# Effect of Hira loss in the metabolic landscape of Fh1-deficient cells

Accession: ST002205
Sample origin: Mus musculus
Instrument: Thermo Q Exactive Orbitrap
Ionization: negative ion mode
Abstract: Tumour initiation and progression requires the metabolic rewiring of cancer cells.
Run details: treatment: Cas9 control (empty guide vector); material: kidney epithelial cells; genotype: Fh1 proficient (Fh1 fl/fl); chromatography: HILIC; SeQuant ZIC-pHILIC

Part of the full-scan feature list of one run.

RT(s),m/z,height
742,565.049,2.2e7
742,402.996,2.9e6
742,139.007,2.3e6
743,101.061,2.2e6
746,96.960,4.8e6
746,175.036,1.8e6
749,132.030,1.2e6
751,196.895,5.0e6
753,101.061,2.0e6
755,78.959,2.9e6
755,216.982,1.8e6
757,139.007,2.3e6
758,259.023,4.5e6
758,357.000,1.3e6
759,96.960,6.4e6
763,505.989,1.2e7
764,184.986,3.6e6
765,78.959,2.4e6
765,282.954,1.6e6
766,101.061,2.0e6
772,139.007,2.1e6
772,78.959,2.1e6
778,166.055,4.5e6
778,101.061,2.0e6
781,138.971,2.2e6
784,194.937,3.8e6
785,96.970,1.4e7
785,91.022,2.0e6
786,166.055,4.5e6
787,174.938,1.8e6
788,194.928,4.8e7
788,96.960,2.5e7
788,143.108,1.9e6
789,101.061,2.1e6
789,157.124,1.9e6
792,264.943,6.2e6
792,166.975,2.2e6
795,173.009,1.3e7
795,129.020,6.4e6
795,111.009,1.6e6
795,85.029,1.4e6
798,78.959,1.6e6
808,78.959,1.3e6
813,482.962,4.5e6
813,139.007,2.1e6
813,157.124,1.8e6
813,78.959,1.2e6
815,170.997,2.3e6
816,194.947,3.1e6
816,176.936,1.6e6
818,96.970,8.8e6
818,139.007,2.2e6
820,101.061,2.0e6
823,139.007,2.5e6
823,170.997,2.3e6
827,254.914,2.1e6
832,157.124,1.9e6
833,166.055,4.4e6
839,139.007,2.2e6
840,196.895,4.7e6
841,166.055,4.3e6
842,101.061,2.0e6
848,579.029,1.1e7
849,170.997,2.1e6
856,96.970,7.8e6
856,166.055,4.6e6
856,96.960,2.0e6
857,170.997,2.2e6
860,101.061,2.0e6
861,139.007,2.2e6
864,96.960,1.6e6
864,274.873,1.2e6
868,101.061,2.0e6
869,139.007,2.2e6
872,101.061,2.0e6
876,166.055,4.2e6
878,143.108,1.7e6
879,171.139,1.3e6
882,145.098,2.6e6
883,96.970,5.7e6
883,94.981,3.3e6
885,166.055,4.2e6
885,111.009,1.4e6
890,194.906,3.8e6
902,173.105,7.5e6
902,111.009,1.6e6
905,96.970,4.9e6
909,157.124,1.9e6
910,96.970,4.7e6
910,112.937,1.4e6
914,96.970,4.8e6
916,116.929,1.4e6
917,139.007,2.1e6
924,174.947,1.9e6
925,252.925,1.3e6
926,101.061,2.1e6
927,170.997,1.9e6
928,166.055,4.3e6
928,111.009,1.7e6
931,191.020,3.1e7
933,116.929,1.4e6
937,139.007,2.2e6
940,96.970,3.9e6
944,166.055,4.2e6
950,94.981,3.4e6
955,101.061,2.0e6
964,101.061,2.0e6
964,238.892,1.3e6
965,157.124,1.8e6
972,318.859,1.6e6
973,101.061,2.0e6
984,94.981,4.3e6
986,101.061,1.9e6
991,172.958,2.6e6
995,100.986,3.5e6
998,166.958,3.6e6
998,144.976,1.9e6
999,100.986,2.5e7
1005,296.920,2.0e6
1007,246.943,2.7e6
1007,389.878,2.2e6
1007,124.002,1.3e6
1008,228.932,1.4e8
1008,400.869,1.1e8
1008,334.897,8.9e7
1008,294.904,8.2e7
1008,188.940,6.5e7
1008,122.968,4.4e7
1008,440.862,3.8e7
1008,347.887,3.8e7
1008,166.958,3.7e7
1008,367.883,3.4e7
1008,612.798,3.1e7
1008,184.968,2.9e7
1008,506.833,2.7e7
1008,268.925,2.4e7
1008,206.950,2.3e7
1008,312.915,2.3e7
1008,140.978,1.7e7
1008,824.727,1.5e7
1008,546.826,1.5e7
1008,718.763,1.2e7
1008,272.922,9.7e6
1008,559.816,9.0e6
1008,80.012,8.9e6
1008,665.780,8.3e6
1008,484.852,7.0e6
1008,685.776,5.6e6
1008,632.794,5.5e6
1008,378.887,4.5e6
1008,171.961,4.0e6
1008,579.811,4.0e6
1008,738.759,3.9e6
1008,399.885,3.8e6
1008,652.791,3.5e6
1008,277.925,3.3e6
1008,401.371,3.2e6
1008,256.927,3.1e6
1008,771.745,3.0e6
1008,202.953,2.8e6
1008,190.955,2.8e6
1008,96.988,2.1e6
1008,356.905,2.1e6
1008,362.892,2.0e6
1008,791.741,2.0e6
1008,147.963,2.0e6
1008,343.897,1.9e6
1008,590.816,1.8e6
1008,601.807,1.7e6
1008,758.754,1.7e6
1008,465.857,1.6e6
1008,613.300,1.6e6
1008,204.971,1.5e6
1008,270.943,1.5e6
1008,802.744,1.4e6
1008,666.282,1.3e6
1008,165.974,1.3e6
1009,162.960,1.3e8
1009,100.986,5.6e7
1009,144.976,1.5e7
1009,293.920,5.4e6
1009,348.388,3.3e6
1009,453.851,3.3e6
1009,314.901,3.2e6
1009,368.385,2.8e6
1009,844.723,1.6e6
1009,402.885,1.4e6
1009,568.834,1.2e6
1010,145.984,1.8e6
1010,526.828,1.4e6
1011,253.928,4.9e6
1011,359.892,4.8e6
1011,187.956,4.6e6
1011,227.948,2.3e6
1013,840.701,2.5e6
1013,620.785,2.3e6
1013,116.960,1.9e6
1013,673.767,1.8e6
1013,567.803,1.5e6
1014,408.856,6.1e6
